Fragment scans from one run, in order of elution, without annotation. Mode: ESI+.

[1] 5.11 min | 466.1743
104.0694 7
184.0554 15
433.1533 1
448.2701 51
449.0997 100
449.7022 4

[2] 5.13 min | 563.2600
280.2127 1
387.3455 2
443.3661 3
459.1500 2
462.7947 2
480.5044 2
481.3110 2
495.1134 2
503.1464 3
504.2271 3
505.4079 8
507.1300 100
517.3204 3
532.8257 2
537.0984 1
545.2543 11
546.3855 3
554.4451 2

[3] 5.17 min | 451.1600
117.0099 3
135.0206 3
147.0208 2
165.0311 14
175.0154 6
231.0780 8
260.9925 2
275.0676 3
313.1199 5
321.0283 7
331.1305 100
339.0397 13
369.1826 8
377.0914 42
387.1934 55
395.1015 89
433.1542 52
451.1645 41

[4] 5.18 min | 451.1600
331.1464 5
339.0292 2
377.0792 3
387.1642 64
387.8892 2
393.0877 1
394.3315 10
395.0819 100
395.6913 3
433.1292 55
433.7886 2

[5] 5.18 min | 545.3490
262.2706 3
374.6995 3
397.7888 3
419.1514 4
437.8159 3
446.3025 7
447.2672 4
478.3694 6
485.1629 11
486.2740 10
487.1638 5
489.1261 100
515.1432 3
527.3082 4
528.3667 3
529.1002 3
536.8524 9
538.0933 6

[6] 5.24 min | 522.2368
211.1795 8
303.2831 11
304.2122 14
391.4812 8
422.0152 8
449.2631 100
462.2546 20
463.2554 19
464.3978 28
466.1717 19
467.1883 22
481.1678 10
486.4048 8
502.6123 9
503.8597 23
505.1266 85
513.7804 41
514.4523 14

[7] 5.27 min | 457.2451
156.1151 100
157.1822 10
213.0897 23
251.1019 19
345.2950 11
371.2182 5
372.1997 9
390.0286 5
396.9590 16
398.2375 7
399.2592 10
401.0038 35
412.4197 4
413.3535 7
416.1716 5
427.3030 5
438.3892 7
439.2808 34

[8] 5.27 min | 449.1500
147.1173 2
163.0150 1
260.9922 21
337.0233 38
393.0861 100
449.1476 53

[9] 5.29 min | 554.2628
453.3941 8
473.1841 6
481.2930 31
488.5060 6
491.1710 4
494.2186 13
495.2526 8
496.3593 6
498.4896 4
513.5029 5
519.2250 4
522.4675 4
527.9057 5
534.0991 4
535.3661 6
536.3251 14
537.2541 100
545.6405 36

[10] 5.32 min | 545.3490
177.1510 4
245.1455 19
306.2909 16
344.8247 4
419.1217 31
434.2694 7
467.3107 24
469.4311 7
478.0930 9
479.5245 14
485.1458 11
487.3242 25
489.1576 100
507.1017 10
514.7454 8
519.5131 11
523.6698 5
527.0870 19

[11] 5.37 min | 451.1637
387.1407 11
394.0869 1
395.0738 100
433.0819 10
442.7437 1

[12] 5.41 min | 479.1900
147.1167 2
149.0361 2
179.0467 3
181.0259 21
193.0623 2
245.0935 2
313.1198 1
369.1822 100
383.1979 1
391.1069 2
423.1328 4
447.1691 18
479.1952 10

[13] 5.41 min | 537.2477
157.1387 2
181.0259 9
184.9613 1
190.8569 2
192.0360 2
238.8839 2
252.2993 2
278.8355 1
349.0241 2
369.1822 100
375.1514 2
394.0915 2
400.9245 2
423.1377 2
425.0568 2
447.1688 15
477.1801 22
479.1897 8

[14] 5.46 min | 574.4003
133.0149 2
275.2268 3
417.0704 2
432.4829 4
487.3524 3
488.4843 7
504.1276 2
515.0854 2
516.2992 3
517.3971 3
539.3664 3
553.5029 3
556.4052 14
557.4207 100
564.7786 2
565.4114 4
566.1140 6
568.4225 3

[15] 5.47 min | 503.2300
217.0838 13
297.1490 1
353.1673 9
391.2101 1
447.1527 100
447.7678 3
485.3348 1

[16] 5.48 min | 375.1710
263.0467 47
319.1092 100
375.1721 61

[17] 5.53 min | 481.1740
112.9996 2
165.0310 8
175.0151 1
181.0259 6
189.0313 2
195.0417 47
227.0474 1
231.0782 2
245.0937 4
283.1089 3
313.1197 11
369.0501 11
369.1822 9
425.1122 100
481.1749 30

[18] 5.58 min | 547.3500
165.0529 4
333.0863 4
430.9243 6
432.3769 11
457.3816 4
465.3505 6
487.2666 100
488.3122 29
489.2633 4
501.2199 3
513.5329 3
528.3472 6
529.3389 63
530.3395 90
531.2981 5
536.0613 4
538.3940 29
539.2703 4

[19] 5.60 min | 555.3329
388.3514 17
417.1227 21
449.1411 19
451.1519 17
455.1391 21
457.3027 21
487.3479 69
495.3499 48
497.3281 57
498.7056 28
510.3956 15
512.2532 22
519.2353 22
523.3876 18
525.3033 24
537.3519 100
538.3768 38
546.9905 22

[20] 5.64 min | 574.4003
286.2446 8
378.7367 16
447.3821 7
471.1866 39
481.3805 23
487.2978 8
488.3845 39
497.2640 16
504.2695 8
516.3077 14
517.6859 15
524.7065 36
529.1855 15
542.3511 9
556.4247 47
557.2687 100
559.3802 9
563.1034 13

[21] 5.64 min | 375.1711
263.0467 47
319.1091 100
375.1720 61

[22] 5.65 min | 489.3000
129.9091 2
133.0340 2
195.2030 2
209.9634 2
238.9716 2
294.1912 2
312.8842 2
318.9294 2
319.1068 6
320.1132 13
321.1148 14
351.3402 2
375.1718 10
376.1747 56
377.1779 100
432.2372 5
433.1541 3
433.2388 19

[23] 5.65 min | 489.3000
375.2267 2
376.1433 8
377.1115 11
431.3723 6
432.2660 48
433.2054 100

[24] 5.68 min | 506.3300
92.8936 2
104.1426 3
133.0858 3
234.7355 2
263.0328 2
319.0988 4
320.1153 3
321.1143 3
343.0947 3
356.9748 2
375.1674 12
376.1750 57
377.1780 80
432.2372 27
433.2402 100
450.1814 3
489.3026 51
489.6908 2

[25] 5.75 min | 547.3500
151.0604 2
237.2396 3
269.2495 2
311.3458 2
430.9970 8
432.1017 4
441.4919 2
464.4816 2
475.2677 6
476.0607 5
487.3107 40
488.2603 10
511.2793 5
512.4427 3
529.3814 19
530.4901 24
538.2410 100
538.9998 27

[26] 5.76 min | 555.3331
185.9642 13
215.2533 16
345.2087 17
355.2816 14
443.1751 17
454.9879 13
457.2444 22
467.4306 12
487.2834 100
495.1629 31
496.2527 15
509.3328 19
511.1508 12
523.3494 34
534.8658 20
537.3476 80
538.3769 41
547.1140 26

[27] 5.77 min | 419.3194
95.0852 1
133.0841 5
134.0903 3
136.1062 1
149.0790 2
150.0852 2
162.1105 22
163.1167 44
173.0791 1
190.0834 6
190.1054 2
191.0895 88
191.1113 3
192.0955 100
208.1159 4
209.1221 66
372.3092 4
373.3148 8

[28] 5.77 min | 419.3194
162.1166 3
163.1357 6
190.0878 2
191.0915 15
192.1008 14
208.2115 13
209.1110 100
372.3260 7
373.3207 11
399.3108 1
400.3371 18
401.3161 25

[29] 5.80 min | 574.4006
133.1019 8
336.8937 19
401.4348 6
432.2110 11
478.2139 9
487.4207 15
488.3741 70
497.3538 6
502.2770 5
503.0297 12
516.2923 6
524.6927 14
531.4261 7
554.4282 5
556.3835 100
557.4210 89
564.3555 5
565.7209 14

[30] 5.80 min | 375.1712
263.0466 47
319.1091 100
375.1719 61

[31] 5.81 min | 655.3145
175.0155 2
181.0261 8
227.0471 2
231.0779 2
257.0571 1
283.1095 9
313.1200 24
331.1306 2
339.1724 2
369.1827 43
487.1286 11
543.1910 95
599.2535 100
655.3160 34

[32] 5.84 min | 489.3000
131.0494 5
136.1419 5
200.9467 5
315.6979 5
319.1026 8
320.1118 17
321.1147 16
375.1583 18
376.1748 64
377.1778 100
433.2390 15
479.4737 4

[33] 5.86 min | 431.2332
263.0464 18
319.1090 80
375.1718 100

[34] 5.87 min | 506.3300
117.0306 4
266.9316 4
320.1061 5
375.1614 13
376.1743 52
377.1782 94
432.2353 35
433.2403 100
462.2000 4
489.3034 58

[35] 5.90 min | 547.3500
275.1237 2
363.3124 4
364.2579 6
384.3560 3
427.4026 2
428.4803 3
432.1642 4
449.5490 2
451.2116 2
474.9501 11
487.2737 58
488.3447 18
504.4753 3
529.4285 22
530.2983 26
537.1925 6
538.4244 100
540.8365 4

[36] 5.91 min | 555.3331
271.2477 13
299.9528 8
345.1949 7
377.2086 11
399.1964 6
417.2990 9
449.4272 9
451.2423 9
487.4186 100
495.2596 28
499.1723 49
505.2644 11
511.1347 25
512.4562 12
525.8224 12
527.0436 7
536.0236 6
537.2639 34

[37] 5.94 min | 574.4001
265.1263 15
297.2937 10
327.3548 8
335.1233 14
419.3964 14
431.2372 10
440.5398 12
478.1840 10
481.2942 6
487.2354 21
488.3883 100
497.3095 11
502.8432 28
519.3209 8
545.1480 11
556.5150 19
557.4689 38
570.5520 12

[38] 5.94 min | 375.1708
263.0465 48
319.1089 100
375.1718 61

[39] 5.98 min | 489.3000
375.1819 2
376.1349 9
377.1351 11
431.2715 5
432.2333 40
433.1786 100
471.2910 28
472.2867 37

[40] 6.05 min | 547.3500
219.0361 6
319.0927 8
339.6773 6
431.2969 9
432.3983 13
468.1981 9
475.1329 17
487.2720 100
488.2814 84
489.2120 6
491.1666 6
508.4076 8
512.2303 6
529.3405 44
530.3895 55
531.1248 12
538.0152 11
538.6342 22

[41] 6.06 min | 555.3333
289.3069 11
301.2345 24
342.3795 13
361.6656 11
417.4831 15
433.4308 12
461.2841 32
462.5125 23
469.3388 21
482.4150 31
487.3535 100
488.5490 60
497.3090 34
499.3008 51
519.7615 13
525.9077 20
537.4780 62
546.9040 34

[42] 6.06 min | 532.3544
319.1089 4
375.1720 100
431.2345 87
487.2970 31
532.3552 5

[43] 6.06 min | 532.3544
375.1699 2
431.1998 26
487.2602 100
487.9584 3
515.3287 8

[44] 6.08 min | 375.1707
263.0467 47
319.1093 100
375.1721 60

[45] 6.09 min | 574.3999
274.9195 6
294.9898 8
302.1062 7
403.2097 5
419.2718 5
420.4019 10
436.9797 24
460.5343 16
465.9855 8
481.0841 100
482.0001 8
487.2196 25
488.3174 62
497.3171 9
519.1342 16
529.5125 6
563.5767 13
565.4763 9

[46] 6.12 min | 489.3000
116.8948 5
231.1895 4
320.1143 12
321.1159 16
343.3674 4
363.7987 5
375.1677 10
376.1754 63
377.1778 100
432.2385 6
433.2420 21
461.2235 5

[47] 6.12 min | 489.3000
375.1876 2
376.1821 7
377.1700 11
431.2894 4
432.3065 37
433.2555 100
471.3244 3
472.3334 8

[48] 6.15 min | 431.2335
263.0464 18
319.1088 80
375.1715 100
431.2303 1

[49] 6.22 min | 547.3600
219.1818 3
237.2891 4
377.0417 3
414.3870 3
469.2468 10
479.1836 23
482.4421 3
487.2352 48
487.8991 7
488.5188 12
489.3435 4
491.1545 5
508.3886 5
511.2719 5
515.2309 10
529.1582 33
530.3618 100
538.4677 4

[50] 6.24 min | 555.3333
341.2292 4
350.9438 3
459.2256 4
482.8122 4
487.3350 3
488.3778 100
489.0998 24
495.2238 5
497.5814 3
498.5402 3
499.2740 3
523.0580 3
525.1672 2
536.6783 4
537.3557 10
538.3774 9
547.1671 4
555.3355 23

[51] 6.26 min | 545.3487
315.1325 38
345.0776 17
386.2987 38
387.1490 13
404.1355 36
408.3502 18
425.4753 23
447.3231 12
460.1173 15
469.5137 23
485.0176 29
487.2927 12
488.2002 37
489.2408 100
492.7787 11
515.3469 11
527.2513 17
528.2870 53

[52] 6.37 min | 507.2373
277.1281 13
333.0776 8
335.7604 10
369.3517 9
387.2564 14
400.0706 100
400.7360 15
414.8221 52
446.4114 8
447.1912 50
448.0974 22
449.1119 49
451.0913 40
463.3356 8
488.5216 13
489.3396 36
490.3592 50
498.7400 78

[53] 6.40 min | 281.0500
125.1621 2
143.1306 2
149.0204 2
150.1730 3
151.0795 5
153.1317 3
169.2084 2
205.2416 3
206.0713 10
207.1639 29
209.2659 3
217.1475 4
221.1488 9
223.0387 3
239.0707 4
245.2887 16
253.1737 2
263.2741 100

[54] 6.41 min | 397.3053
177.0598 12
267.0544 22
271.2164 76
285.1851 11
295.2283 14
337.1479 100
338.2712 19
339.1629 21
341.1567 26
355.1374 31
359.3827 11
361.2585 29
365.3612 12
371.0986 10
379.3281 74
380.2848 49
387.1194 13
389.0406 31

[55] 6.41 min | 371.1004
91.0573 1
101.0595 3
149.0450 6
159.0205 18
165.0302 1
211.0527 1
215.0829 22
223.0625 1
266.9989 85
268.9781 4
281.0510 14
285.0095 98
299.0616 6
328.0811 4
329.0845 1
339.0385 5
355.0699 100

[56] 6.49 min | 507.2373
383.3009 14
394.8570 5
400.9614 8
431.2168 4
433.2896 6
447.2959 11
449.2315 23
451.0695 33
452.1278 5
464.9517 10
466.1850 6
471.2824 8
475.1782 5
477.2373 13
489.3152 34
490.2763 29
491.0664 7
498.8302 100

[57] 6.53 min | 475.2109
103.8708 4
137.9596 5
142.9633 5
160.1250 5
188.2265 4
213.0543 13
218.9400 5
244.0431 5
260.8705 5
289.0847 12
290.1909 6
307.1091 36
357.1482 7
363.1715 100
404.3083 5
415.1797 9
430.8285 6
450.1846 6

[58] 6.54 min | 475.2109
363.1451 15
390.1152 1
415.2929 8
416.3268 1
417.1783 2
418.1897 2
419.2143 100
421.1828 2
429.3033 1
434.1451 2
435.4073 1
439.1729 2
443.3235 1
456.3011 2
457.3214 13
458.2647 2
466.8309 1

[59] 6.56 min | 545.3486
184.0403 94
185.1579 18
345.1379 5
405.3015 4
427.4315 2
455.3747 2
485.2647 16
486.3850 9
487.3762 4
489.2180 3
501.0172 2
509.2654 5
513.2170 2
526.4116 21
527.3564 100
528.3301 17
536.1340 2
545.3524 21

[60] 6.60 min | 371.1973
101.0434 5
133.1042 2
159.0219 46
165.0751 10
211.0836 7
215.0519 100
216.0279 2
259.2478 3
268.3067 4
271.2090 2
273.3141 2
283.1222 2
311.2291 3
315.1529 7
335.0912 2
353.3293 10
354.2234 3
355.1944 25

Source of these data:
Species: Homo sapiens
Acquired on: LTQ Velos ETD
Sample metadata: method: lipidomics LC-MS/MS positive mode; material: cerebrospinal fluid; clinical group: reference population (no known metabolic disease)
Title: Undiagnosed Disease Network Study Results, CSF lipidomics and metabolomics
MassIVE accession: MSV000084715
